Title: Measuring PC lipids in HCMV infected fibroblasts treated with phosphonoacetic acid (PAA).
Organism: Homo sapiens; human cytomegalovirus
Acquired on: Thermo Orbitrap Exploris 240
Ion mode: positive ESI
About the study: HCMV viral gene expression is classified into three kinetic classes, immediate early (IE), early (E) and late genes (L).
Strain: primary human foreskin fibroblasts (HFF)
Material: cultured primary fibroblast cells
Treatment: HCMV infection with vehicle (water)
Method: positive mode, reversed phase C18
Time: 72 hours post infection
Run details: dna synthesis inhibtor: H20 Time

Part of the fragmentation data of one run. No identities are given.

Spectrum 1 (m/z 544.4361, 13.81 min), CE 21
strong (>30%): 64.9773 158.9644 189.9370 227.0835 243.1203 262.8648 351.8519

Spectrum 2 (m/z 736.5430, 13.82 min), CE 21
strong (>30%): 736.5424
medium (5-30%): 551.3260 607.3896 663.4535
weak (<5%): 88.1126 290.7220 387.7897 575.7967 733.5898

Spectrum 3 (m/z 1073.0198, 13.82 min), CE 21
strong (>30%): 1073.0212
weak (<5%): 150.9981 277.8620 317.1204 410.4113 804.1852 950.7625

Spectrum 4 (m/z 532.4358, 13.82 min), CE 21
strong (>30%): 86.8677 134.7240 142.1229 221.6693 380.5265 481.5762
medium (5-30%): 65.5425 102.3789 160.7120 236.5981

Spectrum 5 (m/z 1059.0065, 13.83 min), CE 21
strong (>30%): 113.9921 164.9493 188.8698 217.7470 231.1198 468.4067 484.4235 713.1870 1006.9952

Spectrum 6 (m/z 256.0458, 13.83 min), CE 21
strong (>30%): 194.0093 256.0461
medium (5-30%): 125.1073 157.0793

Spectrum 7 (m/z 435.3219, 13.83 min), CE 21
strong (>30%): 435.3256
medium (5-30%): 110.8707 162.9406 372.0799

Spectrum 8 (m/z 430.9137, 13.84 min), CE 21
strong (>30%): 158.9640
medium (5-30%): 60.0808 64.9774 430.9134
weak (<5%): 76.8784 88.9261 101.0796 314.0605 372.3018 392.3812

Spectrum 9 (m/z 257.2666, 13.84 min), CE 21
strong (>30%): 257.2669
weak (<5%): 119.9220 195.0130

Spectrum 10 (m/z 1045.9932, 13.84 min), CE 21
strong (>30%): 1045.9938
weak (<5%): 538.4550 921.0461

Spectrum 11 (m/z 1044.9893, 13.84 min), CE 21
strong (>30%): 1044.9894
weak (<5%): 160.0475 189.9074 360.2617

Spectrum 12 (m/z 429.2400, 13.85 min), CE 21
strong (>30%): 429.2393
medium (5-30%): 359.0272

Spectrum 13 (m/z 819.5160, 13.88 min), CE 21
strong (>30%): 121.1292 156.1748 169.1887 304.3196

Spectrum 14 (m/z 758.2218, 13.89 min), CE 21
strong (>30%): 758.2214
medium (5-30%): 149.0450 221.0844 225.0423 239.0956 281.0512 299.0621 355.0693 359.0289 415.0359 429.0884 503.1073
weak (<5%): 184.0730 223.9934 295.1049 341.0178 357.9437 708.3018

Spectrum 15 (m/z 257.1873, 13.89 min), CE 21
strong (>30%): 257.1874
weak (<5%): 54.9217 82.0430 117.0915 139.9721 160.8885 171.9293 191.9669 194.0096 195.0134 196.0052 227.8726

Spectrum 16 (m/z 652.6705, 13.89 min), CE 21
strong (>30%): 88.1121 652.6707
medium (5-30%): 76.1044 411.0849 484.1848 498.0495 564.4152 565.5640

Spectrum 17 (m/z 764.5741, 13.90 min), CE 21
strong (>30%): 102.1277 764.5740

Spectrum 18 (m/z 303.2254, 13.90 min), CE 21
strong (>30%): 102.1276
medium (5-30%): 88.1122 158.1189

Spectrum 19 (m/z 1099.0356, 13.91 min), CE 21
strong (>30%): 1099.0349
medium (5-30%): 202.2298 361.2207 541.8459 983.8248 1062.7732
weak (<5%): 183.2158

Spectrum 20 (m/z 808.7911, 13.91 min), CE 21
strong (>30%): 102.1277 115.9567 125.9721 258.8033 474.0686 490.9404 561.6766 749.5078 808.7915

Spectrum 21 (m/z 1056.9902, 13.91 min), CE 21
strong (>30%): 1056.9884
weak (<5%): 114.9059 125.8637 186.1771 200.0540 292.0088 296.9474 349.4123 408.1621 420.8067 447.4478 467.0119 501.7080 960.8229

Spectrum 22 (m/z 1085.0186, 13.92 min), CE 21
strong (>30%): 1085.0225
medium (5-30%): 174.1939 195.9445 287.0425 629.6536 782.0018

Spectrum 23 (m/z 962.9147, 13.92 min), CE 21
strong (>30%): 689.6470 962.9080
medium (5-30%): 106.9278 135.8249 155.1061 222.2291 268.0259 370.6969 374.2015 443.2279 577.5197 661.6156 663.6257 691.6611 819.1080 879.3104

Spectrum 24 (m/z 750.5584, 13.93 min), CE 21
strong (>30%): 88.1120 750.5577

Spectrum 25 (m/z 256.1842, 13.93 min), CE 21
strong (>30%): 256.1840
weak (<5%): 125.1072 194.0092

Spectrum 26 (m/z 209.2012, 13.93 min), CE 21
strong (>30%): 209.2009
weak (<5%): 149.0232 167.0338

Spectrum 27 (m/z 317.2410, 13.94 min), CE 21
strong (>30%): 102.1276
medium (5-30%): 128.8832 140.0504 170.8066 197.9736 211.0338 289.2416

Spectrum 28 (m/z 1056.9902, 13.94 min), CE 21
strong (>30%): 206.1540 268.7390 420.2555 420.8875 1039.5997

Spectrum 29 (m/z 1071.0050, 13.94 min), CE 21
strong (>30%): 1071.0105
medium (5-30%): 188.1151 559.4757 971.0399 993.3854

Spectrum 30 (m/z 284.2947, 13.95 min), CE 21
strong (>30%): 284.2947
weak (<5%): 284.0553

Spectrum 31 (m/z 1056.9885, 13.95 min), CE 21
strong (>30%): 147.1281 177.8661 263.7085 532.5298

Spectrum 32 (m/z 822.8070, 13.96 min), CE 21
strong (>30%): 101.1006 102.1276 103.9015 133.1404 169.9371 202.0886 304.2980

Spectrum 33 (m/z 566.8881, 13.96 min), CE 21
strong (>30%): 158.9642 281.2954 282.2788 282.2975 283.2827 299.3067 300.3086 311.3138 327.3366 328.3410
medium (5-30%): 90.0879 95.0868 217.8218 338.8557 494.0569

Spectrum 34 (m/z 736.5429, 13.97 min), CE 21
strong (>30%): 736.5426
medium (5-30%): 551.3282 607.3937 663.4545
weak (<5%): 90.9144 126.9300 337.1133 377.3624 440.4724 495.2673 537.0587 559.3231

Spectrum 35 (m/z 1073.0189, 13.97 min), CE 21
strong (>30%): 1073.0145
medium (5-30%): 140.0174 149.1439 227.8568 408.4583 567.2358 938.2375

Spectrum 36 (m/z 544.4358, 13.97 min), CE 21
strong (>30%): 73.9010 89.8788 92.8948 104.9757 107.9504 158.9640 190.1007 208.1801 227.0835 477.4227

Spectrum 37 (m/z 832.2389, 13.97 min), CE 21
strong (>30%): 355.0698 370.3548 832.2394
medium (5-30%): 149.0452 158.9646 170.1902 221.0844 239.0951 281.0519 299.0614 317.8771 342.3508 359.0301 369.3519 701.7426

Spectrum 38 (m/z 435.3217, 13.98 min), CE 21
strong (>30%): 364.3536 435.3253
medium (5-30%): 84.0687 118.0852 132.8629 180.9008 251.2851 347.3659 417.8102

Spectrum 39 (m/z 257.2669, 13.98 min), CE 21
strong (>30%): 257.2669
weak (<5%): 55.0832 60.9849 62.0401 82.0661 195.0121 196.0051 196.8137 255.2543

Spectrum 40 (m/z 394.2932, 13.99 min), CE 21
strong (>30%): 64.9320 64.9776 110.9611 139.1529 151.0273 209.1175

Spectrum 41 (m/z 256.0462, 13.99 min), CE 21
strong (>30%): 194.0093 256.0461
medium (5-30%): 88.0757 125.1073

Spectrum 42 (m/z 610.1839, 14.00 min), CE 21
strong (>30%): 355.0703 537.5371 610.1851
medium (5-30%): 142.0229 170.9955 210.9530 232.1965 294.8606

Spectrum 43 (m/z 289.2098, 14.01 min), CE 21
strong (>30%): 88.1120
medium (5-30%): 56.4717 58.0709 60.3326 60.4752 75.5891 79.3423 89.3553 102.6813 106.3126 112.5603 164.7079

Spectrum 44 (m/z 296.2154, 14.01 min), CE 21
strong (>30%): 207.1855 296.2155
medium (5-30%): 125.1073

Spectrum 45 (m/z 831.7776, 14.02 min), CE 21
strong (>30%): 355.0702 369.3517 370.3542
medium (5-30%): 202.0887 221.0851 239.0957 281.0526 299.0625 386.7428 415.0372 578.3793 611.4656 621.7125 709.2552 831.7778

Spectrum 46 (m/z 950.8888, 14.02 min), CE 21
strong (>30%): 623.5748 649.5939 651.6082 950.8926
medium (5-30%): 109.9665 113.1107 266.8857 325.3190 367.3358 377.1635 677.6282

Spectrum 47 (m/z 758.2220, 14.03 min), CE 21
strong (>30%): 758.2220
medium (5-30%): 149.0447 239.0950 281.0514 299.0613 341.0179 355.0705 359.0287 415.0366 429.0893 503.1081
weak (<5%): 184.0735 202.7959 446.1499 579.4978

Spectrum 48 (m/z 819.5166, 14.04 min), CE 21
strong (>30%): 135.9485 156.1748 162.1228 181.8834 388.4393 522.8568 696.6766

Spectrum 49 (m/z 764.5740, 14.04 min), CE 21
strong (>30%): 102.1277 764.5740

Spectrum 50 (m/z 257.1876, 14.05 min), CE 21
strong (>30%): 257.1875
weak (<5%): 60.9335 97.0549 116.1074 195.0120 196.0055

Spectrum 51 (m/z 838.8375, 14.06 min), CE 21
strong (>30%): 102.1277
medium (5-30%): 128.0609 158.9646 167.1609 173.1513 430.9129

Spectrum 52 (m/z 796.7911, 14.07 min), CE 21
strong (>30%): 242.8906 354.2623 364.8579 505.1748 557.0910 663.4433 796.7923

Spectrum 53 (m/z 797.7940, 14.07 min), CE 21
strong (>30%): 115.9041 122.8953 166.8684 265.7751 266.8955 432.7662 475.4172 483.6852 611.1365 683.5834 743.9612

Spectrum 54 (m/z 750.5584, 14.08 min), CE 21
strong (>30%): 88.1120 750.5582

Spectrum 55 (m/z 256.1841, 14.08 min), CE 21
strong (>30%): 256.1839
weak (<5%): 125.1072 157.0794 194.0092

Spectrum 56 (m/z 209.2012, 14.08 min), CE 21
strong (>30%): 209.2010
weak (<5%): 149.0233 167.0338

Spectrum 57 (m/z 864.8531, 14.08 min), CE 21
strong (>30%): 102.1277
weak (<5%): 864.8522

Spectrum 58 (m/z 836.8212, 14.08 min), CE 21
strong (>30%): 87.9758 89.0668 102.1280 201.7906 202.0655 298.0262 411.3084 420.8836 836.8259

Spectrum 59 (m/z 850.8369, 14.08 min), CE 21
strong (>30%): 202.0866 228.2868 406.9409 427.2741 477.5150 551.5040 577.5186 850.8477

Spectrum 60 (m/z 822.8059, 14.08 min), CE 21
strong (>30%): 88.1121 551.5040
medium (5-30%): 89.0323 207.7866 648.2595

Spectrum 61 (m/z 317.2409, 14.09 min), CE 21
strong (>30%): 102.1277
medium (5-30%): 69.0260 74.9164 176.9242 199.8335 216.0656 243.2016 247.7854

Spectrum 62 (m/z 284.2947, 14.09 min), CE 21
strong (>30%): 284.2946
weak (<5%): 284.0561

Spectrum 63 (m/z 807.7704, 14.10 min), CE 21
strong (>30%): 204.9848 218.8413 510.4499 529.0988 617.8961

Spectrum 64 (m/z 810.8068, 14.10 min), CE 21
strong (>30%): 100.0632 111.0109 207.2139 229.1989 234.7703 330.8870 345.3974 422.9902 532.8892

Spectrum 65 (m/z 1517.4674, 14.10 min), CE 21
strong (>30%): 369.3514
medium (5-30%): 243.2107 370.3553 780.7601 781.7599
weak (<5%): 155.2114 161.1323 203.1788 362.2286 1188.7661

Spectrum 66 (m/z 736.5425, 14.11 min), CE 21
strong (>30%): 736.5416
medium (5-30%): 551.3263 607.3907 663.4531
weak (<5%): 102.1274 138.0791 272.3246 320.1186 396.2040 495.2621 664.5114

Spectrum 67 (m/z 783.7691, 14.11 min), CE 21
strong (>30%): 370.3557 371.3589 372.3622
medium (5-30%): 102.1276 504.7255

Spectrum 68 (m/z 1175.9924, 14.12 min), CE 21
strong (>30%): 413.2662
weak (<5%): 414.2686 496.5314

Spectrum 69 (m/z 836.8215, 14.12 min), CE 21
strong (>30%): 102.1278 158.9642 430.9138
medium (5-30%): 101.0052 235.0391 255.2603 273.9399 369.3509

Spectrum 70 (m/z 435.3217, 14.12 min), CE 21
strong (>30%): 147.9246 435.3267
medium (5-30%): 51.0778 63.9653 66.8946

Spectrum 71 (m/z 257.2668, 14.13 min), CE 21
strong (>30%): 257.2669
weak (<5%): 73.9962 92.1154 155.0095 163.9885 180.9048 194.0100 195.0122 196.0051 208.1896

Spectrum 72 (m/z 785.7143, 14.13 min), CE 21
strong (>30%): 130.0103 146.9992 184.0734 417.3692 418.3732 419.3762 430.9159 435.7051 498.2107 624.1014

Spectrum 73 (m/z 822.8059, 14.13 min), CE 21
strong (>30%): 88.1121 207.1471 240.9709 278.2765 283.3360 359.4184 465.8145 567.7459 594.2673 727.4325 739.6025

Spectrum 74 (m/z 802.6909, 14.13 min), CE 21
strong (>30%): 413.2662 802.6906
medium (5-30%): 140.1435 202.0655
weak (<5%): 92.9571 139.1230 153.8939 215.8120 229.2911 329.6978 379.0688 488.9634 672.5590
